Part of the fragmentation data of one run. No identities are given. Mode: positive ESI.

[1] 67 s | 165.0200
m/z	Intensity
165.016	100
130.058	62

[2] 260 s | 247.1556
m/z	Intensity
247.156	100
189.113	22
204.137	10
234.235	1
108.913	1

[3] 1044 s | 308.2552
m/z	Intensity
308.256	100
220.907	14

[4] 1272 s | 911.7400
m/z	Intensity
911.732	100
655.493	11
335.220	10
727.936	8
708.590	7
415.952	6
346.423	6
381.084	6
81.070	6
95.086	6

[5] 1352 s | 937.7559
m/z	Intensity
937.750	100
655.487	11
95.086	11
81.070	10
121.101	9
79.054	9
337.233	8
335.219	8
146.165	8
764.504	7
107.086	7
204.910	7
124.111	6
120.088	6
135.115	6
79.926	5

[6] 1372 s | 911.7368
m/z	Intensity
911.736	100
337.236	14
95.086	13
81.070	11
655.494	9
109.101	6
197.180	6
360.668	6
103.095	6
185.010	6
97.994	5

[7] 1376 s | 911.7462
m/z	Intensity
911.736	100
337.233	21
81.070	14
655.489	12
95.086	12
291.802	9
629.477	8
491.857	7
342.140	7
631.488	7
906.943	7
770.680	6
75.951	6

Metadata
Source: Serratia plymuthica
MS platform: Q-Exactive
Preparation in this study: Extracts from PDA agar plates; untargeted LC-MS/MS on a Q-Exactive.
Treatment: monoculture
Medium: PDA agar
Data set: Fusarium - Serratia Interaction
